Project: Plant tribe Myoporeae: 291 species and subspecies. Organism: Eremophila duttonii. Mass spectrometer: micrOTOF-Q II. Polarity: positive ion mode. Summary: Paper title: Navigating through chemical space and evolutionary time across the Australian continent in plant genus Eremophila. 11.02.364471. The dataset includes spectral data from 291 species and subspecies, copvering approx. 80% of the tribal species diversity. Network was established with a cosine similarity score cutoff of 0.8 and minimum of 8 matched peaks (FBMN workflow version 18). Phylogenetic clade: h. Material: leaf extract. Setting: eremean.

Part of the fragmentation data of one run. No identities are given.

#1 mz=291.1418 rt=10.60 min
m/z,I(rel)
157.102,46
175.076,53
177.089,44
185.095,124
189.089,92
199.109,60
199.150,90
203.108,135
209.128,50
227.143,273
228.150,50
230.123,44
231.098,67
243.132,73
245.153,999
246.160,137
255.143,68
273.147,64

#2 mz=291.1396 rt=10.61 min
m/z,I(rel)
143.084,75
171.076,71
177.094,55
185.099,127
189.092,155
195.078,56
198.101,54
199.150,101
201.095,74
203.109,139
217.079,57
227.143,237
230.129,57
237.126,74
245.154,999
246.151,184
255.137,110
273.144,58

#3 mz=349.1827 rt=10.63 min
m/z,I(rel)
137.061,420
143.087,292
153.053,323
157.066,519
171.082,669
175.076,452
177.091,287
185.097,257
187.074,347
189.091,999
201.093,276
203.108,300
211.112,421
215.104,412
223.109,512
229.123,741
241.122,446
297.184,302

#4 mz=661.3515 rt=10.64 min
m/z,I(rel)
109.101,999
153.056,179
177.055,110
231.096,155
245.111,121
255.138,95
257.171,91
263.133,142
273.147,120
285.181,119
295.171,97
297.186,390
298.185,97
303.197,102
313.179,478
314.193,196
331.190,936
332.190,247

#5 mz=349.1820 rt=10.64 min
m/z,I(rel)
81.070,253
129.070,243
137.060,276
153.055,306
157.067,541
163.077,230
171.080,665
175.075,373
177.089,247
187.074,348
189.091,999
201.092,313
203.107,333
211.112,437
215.107,365
223.108,287
229.125,538
241.119,406

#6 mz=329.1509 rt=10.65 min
m/z,I(rel)
67.054,224
81.070,149
95.085,62
109.102,999
110.105,69
131.085,65
153.054,111
161.059,74
161.095,110
177.055,269
187.115,69
189.091,137
213.127,115
227.145,61
229.117,62
255.136,67
285.183,85
313.181,63

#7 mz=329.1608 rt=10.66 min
m/z,I(rel)
67.054,187
81.071,105
107.088,52
109.101,999
153.053,97
161.060,56
161.099,76
175.072,54
177.054,263
179.073,51
187.112,90
189.089,147
195.120,47
213.131,53
227.146,67
229.123,48
257.146,48
285.181,79

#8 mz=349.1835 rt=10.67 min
m/z,I(rel)
137.059,414
143.086,311
153.055,416
157.065,800
171.081,505
175.076,442
177.091,252
187.074,295
189.091,999
197.099,261
201.091,278
203.107,306
207.101,242
211.112,454
215.108,277
223.110,269
229.121,839
241.124,310

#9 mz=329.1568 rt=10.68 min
m/z,I(rel)
67.054,211
81.070,127
109.101,999
119.082,58
153.053,99
161.064,65
161.095,118
175.071,71
177.053,303
187.110,100
189.091,182
199.114,64
209.127,62
213.131,97
216.112,61
255.133,62
267.175,54
285.179,123

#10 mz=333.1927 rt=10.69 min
m/z,I(rel)
67.055,99
81.068,129
109.101,999
110.105,138
137.058,144
157.062,164
161.059,141
161.096,102
175.074,204
177.054,137
177.090,161
183.118,109
189.093,341
199.111,122
201.093,101
211.111,213
227.140,123
229.123,350

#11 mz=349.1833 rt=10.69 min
m/z,I(rel)
129.072,260
137.060,481
153.055,440
157.066,525
163.074,333
171.080,595
175.075,607
177.090,348
185.095,244
187.077,392
189.091,999
201.090,321
203.105,295
211.113,472
215.105,363
223.105,304
229.121,797
241.120,318

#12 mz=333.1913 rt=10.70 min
m/z,I(rel)
67.053,278
69.068,148
81.070,157
109.102,999
137.059,229
157.064,372
163.073,166
171.082,150
175.076,188
177.058,147
177.086,213
189.092,442
211.119,239
213.125,169
215.110,172
229.122,671
230.125,147
243.142,146

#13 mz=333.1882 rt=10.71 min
m/z,I(rel)
69.068,132
109.102,999
110.107,161
129.067,210
137.058,237
157.067,402
171.083,171
175.076,302
177.056,160
187.075,199
189.089,303
195.115,159
201.092,175
211.113,305
215.103,149
229.123,859
231.133,153
241.125,167

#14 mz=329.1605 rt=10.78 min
m/z,I(rel)
67.055,130
81.069,187
109.101,999
165.059,174
175.074,131
177.051,156
187.112,136
189.092,149
195.119,166
199.074,129
201.092,235
209.096,244
211.080,131
213.092,154
227.107,206
229.085,317
251.142,136
253.131,210

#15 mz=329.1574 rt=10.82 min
m/z,I(rel)
109.100,999
161.057,240
165.055,363
171.082,215
177.054,201
183.085,204
187.073,270
201.094,329
209.096,488
211.076,240
213.093,384
223.145,223
225.093,216
227.107,420
229.089,369
251.143,514
255.104,202
269.151,345

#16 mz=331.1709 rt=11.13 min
m/z,I(rel)
69.035,155
81.072,72
109.102,224
137.062,148
157.064,245
171.081,103
175.073,99
183.118,96
187.076,101
189.091,79
209.094,74
211.112,311
212.115,78
217.119,107
223.113,82
227.106,83
229.122,999
230.126,188

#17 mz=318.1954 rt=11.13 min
m/z,I(rel)
69.069,147
83.087,148
129.068,141
157.064,353
171.079,160
177.094,134
189.092,303
197.130,214
201.091,894
214.102,125
215.107,196
215.145,153
225.125,194
228.115,245
229.116,143
230.127,195
243.136,999
244.141,361

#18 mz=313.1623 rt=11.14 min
m/z,I(rel)
97.066,148
149.060,113
161.059,158
183.106,120
187.074,139
195.117,177
199.115,110
201.090,252
207.107,117
211.113,133
215.102,133
223.111,182
225.120,107
227.103,167
229.122,999
230.122,113
241.122,257
265.158,125

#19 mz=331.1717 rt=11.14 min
m/z,I(rel)
69.033,129
109.101,197
125.095,79
129.069,76
137.058,116
157.063,293
171.082,77
175.076,90
183.114,101
187.078,75
199.109,81
201.091,92
211.112,360
217.119,115
229.124,999
230.127,198
241.120,75
265.161,81

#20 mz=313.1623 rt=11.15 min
m/z,I(rel)
97.064,160
149.061,91
187.073,109
195.118,107
199.114,161
201.093,284
203.109,132
209.094,101
211.111,184
217.122,134
223.113,318
227.109,179
228.116,102
229.122,999
230.127,107
237.159,93
241.121,158
265.163,236

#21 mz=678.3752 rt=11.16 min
m/z,I(rel)
125.100,60
175.073,31
201.083,28
217.119,40
229.125,119
230.123,46
277.178,33
283.161,46
294.803,31
295.168,153
296.149,30
313.183,999
314.184,135
315.192,67
331.192,333
332.186,69
348.216,28
349.249,39

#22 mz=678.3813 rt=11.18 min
m/z,I(rel)
110.102,34
125.096,45
175.069,32
187.075,27
189.081,41
201.118,49
203.096,27
217.124,29
229.124,93
235.131,56
283.170,32
295.182,48
296.166,28
313.181,999
314.186,180
315.201,69
331.189,373
332.204,74

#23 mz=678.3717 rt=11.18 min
m/z,I(rel)
125.101,58
139.114,77
201.092,26
203.102,25
209.109,33
229.123,157
230.129,25
235.130,72
236.142,25
283.167,38
295.161,60
296.161,34
313.182,999
314.186,234
315.200,49
331.189,489
332.196,54
348.222,41

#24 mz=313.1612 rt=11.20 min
m/z,I(rel)
97.066,101
137.060,97
149.062,218
161.060,108
161.082,126
195.117,101
199.107,107
201.091,217
201.123,128
209.100,108
211.113,202
217.120,106
223.110,215
227.099,115
229.122,999
230.123,205
241.121,164
265.161,171

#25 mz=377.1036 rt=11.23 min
m/z,I(rel)
177.062,72
183.100,22
212.030,134
215.110,30
227.056,999
228.056,123
229.063,26
299.173,23
347.064,23

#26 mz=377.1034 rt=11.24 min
m/z,I(rel)
177.086,28
197.018,30
199.124,26
212.031,122
227.055,999
228.059,191
230.044,35
270.132,25
302.196,26
335.114,29

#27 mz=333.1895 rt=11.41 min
m/z,I(rel)
69.069,119
71.048,101
137.060,189
157.065,220
171.081,157
189.092,116
191.103,98
211.113,294
212.116,118
213.124,99
217.119,98
227.106,100
227.139,239
229.122,999
229.158,388
230.131,217
253.163,112
315.191,140

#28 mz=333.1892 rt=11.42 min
m/z,I(rel)
67.055,82
71.049,138
109.102,193
129.068,117
157.064,364
171.082,99
175.072,197
183.112,105
189.094,106
199.112,135
201.089,100
211.114,156
217.124,164
227.147,82
229.123,999
230.125,307
241.125,84
269.190,102

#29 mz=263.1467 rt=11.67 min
m/z,I(rel)
129.070,459
137.059,307
143.087,526
144.087,88
157.064,907
161.058,91
171.079,999
172.080,144
175.078,450
176.094,87
177.087,100
185.092,162
189.093,480
190.101,104
199.114,198
216.116,97
227.146,140
245.155,97

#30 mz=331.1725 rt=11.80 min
m/z,I(rel)
109.101,352
123.116,167
139.112,503
157.063,165
175.075,198
201.089,188
203.103,205
211.116,195
225.097,178
229.127,289
239.106,999
240.112,220
253.130,279
265.156,366
277.157,168
295.168,582
296.167,200
313.181,543

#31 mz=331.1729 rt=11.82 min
m/z,I(rel)
109.101,376
139.111,296
175.078,206
187.078,198
201.092,165
203.107,147
215.106,188
229.124,149
235.109,247
239.107,999
240.111,271
253.120,266
265.160,372
277.159,190
283.168,173
295.171,627
313.180,805
314.184,188

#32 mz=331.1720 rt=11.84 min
m/z,I(rel)
69.069,139
109.101,370
139.111,314
175.075,161
187.076,183
211.109,129
225.093,173
227.104,136
229.123,161
235.112,185
239.107,999
240.114,209
253.122,207
265.158,350
277.159,141
283.170,171
295.168,548
313.181,534

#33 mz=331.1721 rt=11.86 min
m/z,I(rel)
69.070,165
109.101,419
139.111,452
187.075,204
201.092,188
203.104,147
211.115,169
225.093,250
229.124,238
235.111,173
239.108,999
240.110,195
253.122,197
265.159,357
277.159,159
283.169,157
295.170,516
313.181,525

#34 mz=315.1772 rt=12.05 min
m/z,I(rel)
69.070,464
81.068,585
109.100,556
137.059,958
145.064,999
157.063,586
163.072,944
169.100,451
171.078,818
189.089,718
195.115,463
197.096,599
201.092,601
203.105,538
215.105,734
223.112,860
241.120,825
243.137,808

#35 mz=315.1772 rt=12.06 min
m/z,I(rel)
69.070,686
81.069,844
95.086,466
109.101,876
137.061,699
145.065,984
157.063,602
163.076,924
171.079,735
175.076,574
189.093,809
195.118,554
197.093,699
201.091,817
215.108,850
223.111,900
241.124,999
243.137,462

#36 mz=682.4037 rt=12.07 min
m/z,I(rel)
137.058,70
205.101,71
223.099,246
241.129,68
257.165,67
259.134,196
260.130,85
261.146,54
284.218,52
297.185,303
298.193,86
315.198,999
316.201,140
333.207,429
334.210,129
335.196,73
349.194,114
350.229,58

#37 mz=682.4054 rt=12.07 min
m/z,I(rel)
137.060,65
175.083,58
193.084,63
223.094,325
224.116,91
241.126,103
259.134,197
297.183,402
298.188,131
315.198,999
316.197,287
317.190,87
333.205,747
334.212,127
349.196,129
350.196,106
350.231,137
351.237,57

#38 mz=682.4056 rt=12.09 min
m/z,I(rel)
175.082,82
205.083,100
209.098,67
223.094,184
224.097,141
227.129,79
241.120,117
255.134,82
257.170,70
259.133,100
297.185,383
298.186,109
315.193,999
316.202,332
333.208,533
334.206,115
349.193,142
350.227,99

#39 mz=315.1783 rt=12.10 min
m/z,I(rel)
69.070,416
81.070,666
109.100,464
137.060,604
145.064,608
157.068,358
163.076,464
175.075,455
177.088,366
187.075,387
189.090,578
197.096,401
201.091,554
215.106,532
223.112,493
229.119,495
241.122,999
297.186,344

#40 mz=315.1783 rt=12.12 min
m/z,I(rel)
69.068,560
81.069,631
109.102,766
137.061,486
145.064,421
149.060,425
163.075,468
171.081,394
175.074,381
189.092,494
195.111,401
215.105,999
223.111,503
229.121,622
241.121,865
255.138,381
259.130,380
297.183,453

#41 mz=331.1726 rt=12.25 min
m/z,I(rel)
69.070,136
109.102,159
123.116,155
157.063,159
163.077,114
175.076,148
177.091,103
189.091,93
191.071,131
201.092,156
227.105,132
241.123,123
255.137,148
257.153,133
279.174,150
282.163,94
297.186,999
315.195,224

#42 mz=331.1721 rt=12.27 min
m/z,I(rel)
69.068,165
109.101,153
123.115,151
157.066,165
175.077,179
177.091,146
187.076,179
189.090,147
191.066,132
201.090,132
227.109,147
239.109,152
241.124,151
255.137,156
279.175,203
297.184,999
313.185,135
315.195,250

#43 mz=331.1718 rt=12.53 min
m/z,I(rel)
69.071,341
83.088,144
109.100,999
175.077,176
197.091,185
201.090,179
205.082,201
217.096,226
229.121,224
231.097,158
231.128,144
239.106,140
243.129,156
249.111,146
257.116,217
275.131,176
297.182,184
313.182,148

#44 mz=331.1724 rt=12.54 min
m/z,I(rel)
69.070,524
83.084,168
109.101,999
201.090,235
205.082,201
211.110,196
215.108,174
219.101,185
223.111,196
229.121,197
231.105,199
245.119,199
247.098,414
257.120,307
263.127,217
275.125,370
297.186,169
313.181,331

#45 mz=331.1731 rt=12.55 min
m/z,I(rel)
69.069,426
83.085,281
109.101,999
110.104,114
199.111,115
211.111,186
215.107,123
217.089,159
229.120,214
231.101,246
239.104,163
245.115,265
247.097,314
257.119,199
261.115,146
263.123,161
275.131,286
313.183,204

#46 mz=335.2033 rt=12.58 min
m/z,I(rel)
69.070,221
109.099,222
137.061,158
157.065,999
161.093,173
163.073,190
171.081,262
173.094,253
175.073,270
175.107,197
177.091,325
185.094,186
187.075,260
189.090,346
201.091,210
215.139,177
227.141,172
243.140,276

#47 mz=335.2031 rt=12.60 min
m/z,I(rel)
69.069,382
109.102,207
129.069,191
157.065,999
159.082,292
161.093,273
163.077,210
173.097,264
175.075,497
177.088,586
185.096,274
187.077,356
189.092,480
193.086,228
211.117,244
227.142,216
229.120,222
243.141,429

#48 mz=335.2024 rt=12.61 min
m/z,I(rel)
69.070,310
129.068,272
137.062,303
157.065,999
161.098,241
171.080,189
175.076,301
175.109,213
177.091,472
185.095,228
187.075,523
189.091,279
191.103,180
201.088,201
203.108,217
215.111,212
227.141,199
243.137,348

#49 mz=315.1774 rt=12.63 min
m/z,I(rel)
69.069,426
95.086,251
109.102,342
157.064,577
175.077,310
177.089,212
187.077,319
189.092,305
201.090,412
215.110,394
227.106,244
229.120,269
237.129,237
241.126,241
255.137,557
271.167,238
279.170,268
297.184,999

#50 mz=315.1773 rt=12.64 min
m/z,I(rel)
69.070,226
109.101,184
123.116,186
137.058,203
157.063,336
175.074,199
187.075,191
189.093,188
201.092,507
215.106,266
227.107,346
237.127,278
241.123,222
255.138,592
279.173,218
282.163,240
297.186,999
298.194,233

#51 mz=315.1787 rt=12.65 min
m/z,I(rel)
109.101,234
123.117,208
157.065,306
187.077,229
189.091,252
201.091,360
211.109,202
215.106,256
223.118,224
227.105,299
228.111,209
229.120,304
237.131,194
241.118,220
255.139,470
279.174,274
282.164,214
297.186,999

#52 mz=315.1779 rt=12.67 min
m/z,I(rel)
109.102,235
123.117,187
157.064,265
189.090,264
201.091,289
215.107,340
223.111,301
227.108,242
229.118,224
237.128,234
241.126,275
255.136,763
269.146,192
271.167,236
279.170,240
282.165,227
297.184,999
298.195,180

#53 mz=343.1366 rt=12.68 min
m/z,I(rel)
69.069,351
95.085,999
185.097,226
187.073,234
195.081,269
199.073,325
201.051,284
213.053,270
213.090,826
215.069,835
227.072,351
241.081,626
243.069,253
251.141,692
279.140,333
297.152,568
325.145,654
326.144,220

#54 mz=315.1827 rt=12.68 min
m/z,I(rel)
109.102,216
123.116,265
151.073,243
157.066,322
187.077,202
201.089,290
211.110,259
215.107,194
223.110,292
227.109,187
229.119,229
237.131,268
241.117,280
255.142,469
279.178,211
282.165,207
297.183,999
298.186,378

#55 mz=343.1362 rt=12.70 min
m/z,I(rel)
69.069,204
83.085,192
95.086,999
185.096,179
187.075,230
195.081,227
199.074,326
201.057,288
209.099,151
213.091,695
215.070,749
227.075,290
241.084,519
243.066,292
251.144,709
279.138,274
297.147,507
325.144,724

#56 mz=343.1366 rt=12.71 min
m/z,I(rel)
69.070,407
95.085,999
185.098,205
195.081,206
199.077,435
201.055,328
213.090,703
215.069,828
227.069,360
227.102,262
229.084,238
241.087,348
243.065,366
251.143,874
252.147,220
279.137,384
297.150,576
325.143,850

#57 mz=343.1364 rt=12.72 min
m/z,I(rel)
69.069,311
95.086,999
173.062,273
185.099,266
195.080,314
199.077,347
201.055,335
213.054,230
213.090,641
215.070,697
227.069,299
227.098,206
241.086,414
243.067,286
251.144,839
279.138,332
297.147,658
325.145,811

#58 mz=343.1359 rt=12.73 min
m/z,I(rel)
69.070,235
95.086,999
173.061,224
187.077,182
195.083,193
199.076,281
201.057,204
213.090,763
215.069,794
227.068,245
227.102,189
241.088,454
243.065,377
251.143,599
269.152,193
279.138,277
297.147,611
325.144,681

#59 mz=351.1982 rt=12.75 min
m/z,I(rel)
69.070,630
109.102,999
145.102,299
149.061,235
157.101,294
159.112,243
175.076,272
177.093,477
185.100,232
191.107,503
203.108,427
205.124,279
213.162,215
217.120,380
221.115,533
235.134,502
259.170,622
277.181,287

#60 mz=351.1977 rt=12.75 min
m/z,I(rel)
69.070,999
109.102,987
149.063,367
159.082,240
159.114,430
171.117,260
173.130,248
177.090,513
187.115,277
191.108,698
203.105,471
213.157,320
217.120,467
221.115,425
235.131,310
259.166,529
277.183,328
333.209,238

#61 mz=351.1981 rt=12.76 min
m/z,I(rel)
69.070,941
109.101,999
149.057,426
159.116,334
161.097,212
163.112,263
173.097,202
175.072,221
177.089,715
189.090,267
191.105,587
203.105,531
217.121,381
221.116,510
235.137,292
259.171,510
277.179,244
333.203,230

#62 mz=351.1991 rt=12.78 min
m/z,I(rel)
69.070,718
109.101,999
121.102,273
131.085,208
149.059,226
159.113,266
163.110,239
175.076,242
177.090,528
191.107,328
203.107,316
213.159,278
217.122,282
221.117,312
235.132,237
259.164,351
277.183,246
333.208,211

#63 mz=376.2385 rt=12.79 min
m/z,I(rel)
109.105,293
187.081,288
292.203,706
293.179,735
294.210,288
302.188,999
358.238,230

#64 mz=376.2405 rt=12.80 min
m/z,I(rel)
209.136,427
210.124,235
219.115,254
229.138,164
275.172,286
292.199,925
293.191,845
302.190,999
303.190,299
303.248,167
358.248,292

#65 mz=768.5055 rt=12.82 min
m/z,I(rel)
376.261,999
377.272,262
378.407,50
393.286,611
394.283,220

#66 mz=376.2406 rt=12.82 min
m/z,I(rel)
109.124,48
126.050,49
189.084,39
205.086,40
208.141,91
209.131,321
210.120,45
218.128,150
219.113,89
229.143,47
275.175,120
292.201,591
293.189,625
294.191,112
302.188,999
303.188,223
358.245,252
359.247,47

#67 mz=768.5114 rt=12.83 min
m/z,I(rel)
97.061,33
133.099,34
376.260,999
377.264,238
378.264,49
393.286,573
394.282,201
395.272,71

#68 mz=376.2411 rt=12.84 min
m/z,I(rel)
126.055,47
208.140,61
209.127,383
210.126,101
218.130,103
219.106,66
274.189,47
275.175,229
292.201,646
293.189,698
294.195,103
302.187,999
302.283,54
303.189,178
358.252,182
359.253,45

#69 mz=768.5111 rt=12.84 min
m/z,I(rel)
143.973,32
376.259,999
377.259,221
378.274,32
393.286,604
393.476,31
394.289,201
395.283,53
751.514,24

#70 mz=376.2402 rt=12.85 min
m/z,I(rel)
126.057,58
208.144,65
209.128,439
210.127,52
218.129,123
275.171,166
276.199,46
292.202,729
293.189,815
294.192,117
302.186,999
303.192,165
343.225,64
358.254,168

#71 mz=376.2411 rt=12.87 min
m/z,I(rel)
191.125,40
209.129,307
210.117,57
211.111,44
218.132,86
275.177,150
292.205,600
293.188,585
293.317,53
294.193,88
302.187,999
303.184,141
304.184,40
358.250,176
359.266,65

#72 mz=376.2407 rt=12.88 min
m/z,I(rel)
208.139,51
209.128,326
210.114,66
218.130,93
275.178,158
275.233,53
292.201,935
293.188,668
294.192,130
302.186,999
303.188,268
311.246,46
358.248,215

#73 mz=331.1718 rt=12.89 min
m/z,I(rel)
69.070,999
83.086,677
109.102,237
121.103,286
157.064,430
171.082,294
175.076,239
185.097,218
187.075,306
189.090,337
197.096,259
199.111,221
201.089,377
227.103,273
229.120,220
261.114,423
269.155,370
295.166,237

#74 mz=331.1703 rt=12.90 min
m/z,I(rel)
69.070,999
81.070,256
83.087,718
121.103,296
137.063,273
175.074,298
187.074,435
189.097,282
201.090,499
213.088,418
215.108,313
217.086,304
221.087,279
225.088,257
229.124,323
261.113,542
269.156,461
295.167,432
